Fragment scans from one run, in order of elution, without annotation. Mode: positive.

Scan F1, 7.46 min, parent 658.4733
Ion m/z;INTENSITY %
89.0593;4
107.0871;13
227.1982;78
227.2121;16
363.2356;8
605.4324;11
623.3925;32
623.4277;11
636.4448;11
640.4277;33
658.4682;100

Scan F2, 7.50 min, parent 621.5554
Ion m/z;INTENSITY %
67.0577;3
69.0706;4
81.0696;9
95.0863;8
151.1501;3
195.1411;5
199.1351;5
243.2032;4
279.2273;14
291.2575;11
296.2540;33
296.2675;12
307.2642;38
308.2970;16
324.2875;100
575.3741;3

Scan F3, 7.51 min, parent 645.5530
Ion m/z;INTENSITY %
123.1166;3
303.1601;7
304.1568;5
304.1710;13
320.2555;89
322.2575;3
347.2715;5
348.1895;2
348.2856;100
349.2910;4

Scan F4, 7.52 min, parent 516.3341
Ion m/z;INTENSITY %
80.0522;9
81.0740;9
175.1423;15
351.2032;10
407.2884;46
407.3080;23
435.2675;5
435.3044;11
453.3007;46
481.2972;100
516.3365;17

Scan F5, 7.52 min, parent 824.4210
Ion m/z;INTENSITY %
147.0474;13
161.0633;13
199.0710;35
289.0863;42
291.1042;16
297.1165;11
321.1112;100
323.1224;21
336.2256;15
359.1247;31
441.1884;17
451.1581;46
461.1926;31
483.1808;93
526.4164;10
585.2322;35
585.2756;15
687.3177;49
705.2943;17
705.3298;80
753.4802;11
824.4113;18

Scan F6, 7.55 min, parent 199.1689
Ion m/z;INTENSITY %
41.0417;12
69.0713;100

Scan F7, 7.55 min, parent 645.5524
Ion m/z;INTENSITY %
298.2771;3
303.1581;2
320.2219;3
320.2555;100
346.2701;13
347.2739;15
347.2874;2
348.2882;83
374.2526;2
600.3986;4

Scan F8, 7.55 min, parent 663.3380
Ion m/z;INTENSITY %
85.0638;3
119.0486;15
147.0441;100
318.2474;2
320.2555;5
348.2949;4
366.2496;3
499.2993;8
561.2678;10
645.3127;4
645.3339;4
645.3557;4

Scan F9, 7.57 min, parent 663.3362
Ion m/z;INTENSITY %
85.0672;4
91.0560;4
119.0468;13
147.0444;100
262.1795;7
320.2541;4
346.2672;6
499.2903;15
645.3384;3

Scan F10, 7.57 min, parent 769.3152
Ion m/z;INTENSITY %
308.3041;9
559.2474;8
603.2341;17
651.2507;21
651.2723;9
707.2608;12
737.2880;100
737.3303;9
769.3242;29

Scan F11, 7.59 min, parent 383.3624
Ion m/z;INTENSITY %
43.0582;4
60.0840;49
67.0569;3
71.0882;6
80.0514;27
86.0963;6
95.0879;16
97.0990;3
109.0993;4
116.0810;11
121.0638;31
163.1506;13
211.0792;15
307.2601;12
324.2938;100
365.2174;6

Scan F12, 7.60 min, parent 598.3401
Ion m/z;INTENSITY %
95.0845;4
96.0905;6
246.2262;22
298.2726;5
299.2760;19
320.2318;17
320.2563;100
551.3557;20
557.2967;37
557.3210;54
557.3483;3
575.3273;10

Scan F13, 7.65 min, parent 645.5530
Ion m/z;INTENSITY %
291.2844;3
302.2344;2
308.2958;3
320.2525;77
320.3003;3
347.2601;3
347.2832;6
348.2463;5
348.2838;100
349.2773;3

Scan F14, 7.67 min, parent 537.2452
Ion m/z;INTENSITY %
83.0874;2
95.0861;8
121.1008;2
133.1000;1
147.0652;6
163.0718;3
182.0368;3
182.9966;1
201.0077;3
214.2539;5
255.2077;7
261.0345;2
281.0501;3
282.0500;13
338.0798;2
345.0498;9
363.0545;13
381.3133;4
405.0678;5
423.0834;25
519.3608;4
537.2430;100

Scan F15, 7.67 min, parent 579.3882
Ion m/z;INTENSITY %
69.0709;2
85.0312;3
91.0389;3
105.0693;4
145.0483;2
147.1166;6
159.1182;4
161.1311;13
163.0646;4
173.1356;4
200.9971;3
253.2018;6
255.2077;56
273.2202;12
285.2597;2
399.3195;11
417.2654;3
417.3323;3
435.2472;7
435.2745;48
561.3846;8
579.3800;100

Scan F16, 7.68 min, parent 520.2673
Ion m/z;INTENSITY %
69.0344;9
86.0941;3
95.0512;4
105.0690;58
119.0513;5
119.0845;35
129.0522;7
135.0791;3
184.0734;100
190.1279;4
195.0337;43
195.0470;6
249.1112;30
263.1287;10
293.1041;5
307.1275;8
369.1621;6
485.3178;13
503.2370;54
503.2540;13
503.2983;7
503.3189;3

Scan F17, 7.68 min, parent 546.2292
Ion m/z;INTENSITY %
89.0616;23
121.0662;23
133.0848;24
147.0837;10
165.0932;19
177.1093;22
247.2004;14
255.2127;21
277.2158;8
279.0006;19
291.2339;38
297.1648;10
314.9966;12
315.1773;18
335.2695;13
381.0291;22
381.3114;9
399.3239;9
403.2311;45
441.0562;24
529.3426;12
529.3693;100

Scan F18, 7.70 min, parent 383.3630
Ion m/z;INTENSITY %
43.0585;8
60.0828;76
67.0550;16
69.0732;25
81.0730;23
83.0920;14
93.0725;19
95.0844;48
97.0644;27
109.1064;4
121.1025;4
123.1151;9
128.0589;4
163.1170;10
289.2513;7
307.2461;21
307.2679;100
324.2789;92
324.2970;43

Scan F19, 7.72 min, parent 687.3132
Ion m/z;INTENSITY %
123.1127;6
133.0691;4
137.0608;13
280.2618;12
289.0881;21
298.2688;24
309.1183;9
321.1046;33
322.1178;41
322.1348;6
346.2534;10
346.2748;37
419.1232;14
436.1494;4
440.1541;15
451.1250;11
451.1524;100
483.1613;15
483.1865;79
581.3583;17
585.2591;34
669.5750;18

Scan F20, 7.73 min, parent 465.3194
Ion m/z;INTENSITY %
105.0703;3
119.0816;3
147.0810;4
166.0681;3
167.0724;4
173.0836;3
211.2067;11
224.1405;4
225.0767;3
255.1218;3
269.1364;100
465.3215;81

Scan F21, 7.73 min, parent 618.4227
Ion m/z;INTENSITY %
71.0849;28
73.0307;50
85.0319;10
107.0448;17
173.1347;7
183.1014;23
209.1269;73
291.2188;38
291.2330;19
320.2509;80
321.2582;100
487.4125;12

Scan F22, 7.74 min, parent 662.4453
Ion m/z;INTENSITY %
73.0285;82
89.0588;60
165.0884;41
247.2091;100
627.4481;80

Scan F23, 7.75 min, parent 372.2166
Ion m/z;INTENSITY %
46.0702;5
60.0840;14
73.0480;31
85.0710;12
89.0602;13
113.0584;14
129.0551;4
216.0653;100
266.9957;30
267.9980;27
354.1876;25

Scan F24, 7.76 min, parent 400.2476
Ion m/z;INTENSITY %
95.0875;5
120.0458;13
123.1138;3
146.0936;3
147.1180;3
148.0404;33
152.0663;12
163.1452;2
165.0877;7
174.0953;5
175.1470;7
180.0620;23
180.0835;2
198.0946;15
208.0625;38
276.1259;11
297.1967;2
312.2302;41
312.2429;6
340.2272;6
382.2538;20
400.2499;100

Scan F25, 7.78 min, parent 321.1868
Ion m/z;INTENSITY %
67.0558;26
95.0812;4
105.0359;13
105.0681;13
118.9959;5
121.0099;80
122.0118;52
145.1018;16
203.0919;31
204.0891;28
286.1689;36
321.1867;100

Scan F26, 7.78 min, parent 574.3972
Ion m/z;INTENSITY %
73.0282;5
93.0714;6
100.1139;6
119.0876;10
121.0651;3
133.0830;7
149.0237;15
165.0833;12
403.2376;4
529.3628;18
574.3940;100

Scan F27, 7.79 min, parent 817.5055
Ion m/z;INTENSITY %
107.0503;1
278.1284;2
335.1229;2
494.3951;3
764.5370;14
782.3981;5
799.4388;5
800.4355;13
817.5034;100

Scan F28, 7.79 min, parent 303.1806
Ion m/z;INTENSITY %
79.0525;3
104.9849;7
118.9964;18
121.0126;100
137.0087;6
203.0917;31
285.1649;31

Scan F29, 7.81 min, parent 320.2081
Ion m/z;INTENSITY %
75.0266;4
81.0700;4
104.9776;3
104.9828;3
118.9967;12
121.0138;77
203.0925;44
274.1970;7
285.1699;100
303.1756;4

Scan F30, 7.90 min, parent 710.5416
Ion m/z;INTENSITY %
227.1814;10
231.1739;10
280.2580;11
293.2200;7
358.3752;25
368.2835;9
381.2901;10
415.2313;9
435.3620;25
449.3414;7
463.3419;18
480.3795;9
481.3660;7
521.3460;7
562.4056;11
580.4023;10
580.4291;22
647.4655;11
675.4581;7
675.4911;17
693.5035;100
693.5388;24

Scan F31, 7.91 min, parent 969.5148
Ion m/z;INTENSITY %
161.0606;7
197.1183;5
247.1589;9
902.5018;18
969.5217;100

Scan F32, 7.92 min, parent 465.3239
Ion m/z;INTENSITY %
80.0465;14
83.0881;19
119.0892;33
143.1065;18
159.1181;19
181.0853;34
220.1238;61
224.1414;8
235.1426;74
269.1381;100
385.2913;40
385.3080;20
412.3608;73
430.3676;95
465.3201;33

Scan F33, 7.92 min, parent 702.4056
Ion m/z;INTENSITY %
95.0870;3
105.0702;4
173.1346;4
237.0836;6
280.2740;3
330.1649;5
384.3280;37
385.3262;19
386.3377;9
401.3503;20
402.3547;23
605.4168;11
605.4291;14
649.4525;2
666.5911;100
667.5801;5
667.6222;15
684.5081;8
684.5928;15
684.6252;11

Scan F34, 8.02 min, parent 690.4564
Ion m/z;INTENSITY %
107.0514;2
203.1134;10
259.1688;100
267.1287;4
300.2233;3
323.1241;4
413.2420;4
543.2911;3
543.3109;3
588.2550;4
599.3479;4
637.3981;19
655.3951;8
655.4436;7
690.4612;19

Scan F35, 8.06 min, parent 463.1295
Ion m/z;INTENSITY %
73.0492;5
149.0431;8
191.0009;4
207.0300;45
223.0617;51
225.0470;3
248.9836;5
265.0170;11
266.9984;7
267.0233;2
281.0511;100
297.0818;10
299.0570;4
341.0110;5
355.0671;22
371.1014;3
445.3563;9

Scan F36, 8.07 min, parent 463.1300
Ion m/z;INTENSITY %
73.0488;6
133.0177;2
149.0452;12
191.0071;3
207.0323;57
223.0621;50
225.0492;2
248.9897;4
265.0191;10
266.9994;13
281.0521;100
297.0851;12
341.0072;3
341.0260;2
355.0692;17
371.1075;5

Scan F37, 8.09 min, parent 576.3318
Ion m/z;INTENSITY %
81.0677;13
119.0848;70
135.1160;12
278.2514;12
299.2575;6
299.3454;18
379.2287;7
531.2648;100
531.3036;8
576.3253;17

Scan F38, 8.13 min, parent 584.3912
Ion m/z;INTENSITY %
57.0713;4
95.0866;11
105.0716;28
114.0919;12
133.0664;38
135.1201;45
254.2385;44
254.2534;100
254.2645;26
276.2264;18
401.2861;11
567.4501;13

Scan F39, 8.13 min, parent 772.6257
Ion m/z;INTENSITY %
307.2943;3
335.2968;3
353.3044;15
409.3325;21
427.3400;17
483.3676;8
501.3776;100
519.3715;2
772.6331;4

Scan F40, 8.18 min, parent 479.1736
Ion m/z;INTENSITY %
95.0879;14
97.0123;12
135.0277;20
139.0593;64
155.0530;7
165.0709;38
189.0341;12
202.0432;8
205.0723;19
231.0833;100
240.2383;27
257.0613;5
257.0726;9
259.0753;38
264.0628;19
283.1334;10
285.0881;79
311.1345;10
353.1324;22
419.1565;36
419.3243;6
461.1505;25

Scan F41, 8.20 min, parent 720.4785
Ion m/z;INTENSITY %
269.2098;20
325.2387;46
343.2518;53
348.2890;36
384.3357;11
385.3274;10
386.3320;14
395.1775;100
401.3549;12
402.3594;18
403.3658;9
417.2820;16
667.4584;15
667.4981;15
667.5673;20
667.6142;55
685.4462;29
685.4933;94
685.6357;17
702.4680;27
703.6082;27
703.6418;11

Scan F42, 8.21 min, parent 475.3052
Ion m/z;INTENSITY %
89.0422;5
117.0333;5
117.0454;2
121.0663;6
122.0955;2
133.0627;2
133.0977;3
145.0285;33
145.1032;2
147.1161;2
173.1413;10
177.0547;100
422.3012;8
439.3572;8
439.3889;8
457.1885;4
457.3426;4
475.3035;29

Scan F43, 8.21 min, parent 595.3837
Ion m/z;INTENSITY %
81.0729;8
85.0659;8
125.0626;10
125.0962;5
135.1145;2
143.0695;3
153.1287;3
181.1251;31
199.1344;100
283.0133;18
379.2466;8
397.2556;6
415.2847;13
511.2558;14
595.3759;65

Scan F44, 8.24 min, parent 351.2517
Ion m/z;INTENSITY %
69.0714;21
93.0705;74
95.0877;100

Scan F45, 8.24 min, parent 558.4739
Ion m/z;INTENSITY %
89.0588;5
93.0724;17
109.0991;3
111.1192;3
117.0888;3
121.0986;21
135.1181;9
215.0683;4
217.2025;15
235.2106;8
255.2491;4
271.2210;17
487.4090;17
487.4277;17
505.4126;100
505.4299;34
523.4254;32
523.4506;6
540.4224;53
558.4688;6

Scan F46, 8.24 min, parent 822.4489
Ion m/z;INTENSITY %
85.0650;15
109.0297;6
109.1013;4
127.0401;13
187.0601;8
211.0948;73
271.1149;6
271.1227;10
289.1311;10
295.1543;100
309.1827;3
499.2783;91
499.3047;4
822.4524;39

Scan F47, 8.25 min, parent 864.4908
Ion m/z;INTENSITY %
85.0727;8
127.0391;24
211.0957;98
313.1603;17
313.1748;5
415.2295;100
531.2382;7
864.4893;20

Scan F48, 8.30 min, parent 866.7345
Ion m/z;INTENSITY %
207.0984;4
236.1995;16
336.1816;10
337.1954;100
447.8469;79
587.4800;68

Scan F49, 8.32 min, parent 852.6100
Ion m/z;INTENSITY %
109.1044;4
147.1220;8
156.1377;6
245.2205;13
261.1843;5
263.2367;32
280.2624;100
307.2257;6
313.2753;27
352.3225;6
387.3193;6
405.3033;9
405.3185;12
423.3146;4
433.2968;4
433.3292;4
451.3174;7
459.3017;5
481.2775;5
573.3011;8
573.3228;8
573.3684;13

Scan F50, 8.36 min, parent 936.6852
Ion m/z;INTENSITY %
267.1218;29
280.2600;22
323.1862;75
332.1899;11
342.1711;8
415.1710;39
415.1877;28
433.1816;15
471.2282;38
489.2452;52
517.9040;10
527.2855;25
527.3083;54
545.3099;100
583.3552;42
601.3582;18
601.3788;48
639.4272;61
657.3191;17
657.3948;37
657.4382;11
657.4926;11

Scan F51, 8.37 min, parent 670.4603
Ion m/z;INTENSITY %
81.0708;8
88.0798;6
95.0878;9
107.0910;9
133.0667;8
149.0255;27
151.1105;6
165.0884;3
181.0866;18
242.2468;100
263.2301;37
280.2559;8
280.2700;8
336.3294;8
391.2170;54
391.2603;27
391.2853;20
634.4654;17

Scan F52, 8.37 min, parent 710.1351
Ion m/z;INTENSITY %
263.2324;7
291.2463;55
291.7405;11
399.3646;13
430.8795;52
431.3756;50
439.8835;13
570.5002;100
570.5167;20
570.9936;20
571.0159;68
657.4700;22

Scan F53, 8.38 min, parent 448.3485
Ion m/z;INTENSITY %
82.0803;4
93.0749;12
109.1016;8
135.1181;5
139.1063;10
142.9828;10
155.9982;5
170.0094;32
172.0270;24
198.0460;11
337.1865;41
337.2021;7
338.1965;100
339.1709;22

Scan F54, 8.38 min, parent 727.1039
Ion m/z;INTENSITY %
170.0066;3
184.1694;13
193.1609;13
245.1893;11
245.2479;7
308.2228;4
336.1796;21
337.1938;100
338.1884;4
438.3604;20
447.2740;20
447.8463;25
447.8641;15
448.3530;25

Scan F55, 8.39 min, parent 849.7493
Ion m/z;INTENSITY %
291.2487;23
291.7482;3
300.2480;4
430.8727;21
430.8939;2
431.3751;15
439.8762;6
459.2948;3
552.3849;6
570.4980;100
571.0043;41
832.6548;3

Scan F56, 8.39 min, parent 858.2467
Ion m/z;INTENSITY %
291.2400;7
291.2533;9
299.2361;62
299.7357;41
300.2581;21
430.8774;11
438.8615;62
439.3637;100
439.8728;13
570.4863;2
570.5135;10
570.9942;33
578.4877;40
578.9980;67
579.2964;5
718.6193;12
719.1140;8
840.5313;6

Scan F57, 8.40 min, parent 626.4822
Ion m/z;INTENSITY %
79.0527;7
83.0825;22
97.1038;16
135.1162;28
147.0828;77
165.1330;20
169.1163;10
213.1600;23
246.2298;12
263.2442;26
280.2672;100
281.2727;53
294.2396;55
347.2583;45
347.2859;22

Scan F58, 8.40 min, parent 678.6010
Ion m/z;INTENSITY %
81.0719;5
89.0589;5
133.0834;9
133.1026;5
137.1358;3
209.2007;4
327.3198;5
335.3437;10
345.3144;17
363.3226;92
381.3353;100
381.3585;11
399.1873;8
399.3470;47
643.4565;11

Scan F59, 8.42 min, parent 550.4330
Ion m/z;INTENSITY %
81.0697;4
97.1023;2
111.1184;2
135.1204;2
175.1564;2
253.2114;2
263.2289;3
271.2092;3
349.3048;3
367.3220;10
423.3434;45
441.3585;33
497.3807;4
515.3947;100
550.4278;3

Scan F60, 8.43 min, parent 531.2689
Ion m/z;INTENSITY %
80.0530;4
81.0710;5
119.0855;100
133.0661;15
252.1573;13
263.1274;5
531.2684;4

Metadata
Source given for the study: unidentified soil organisms
Mass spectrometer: TripleTOF 5600
Method: positive mode, TripleTOF 5600
Material: soil
Project: Nitrogen deposition soil samples
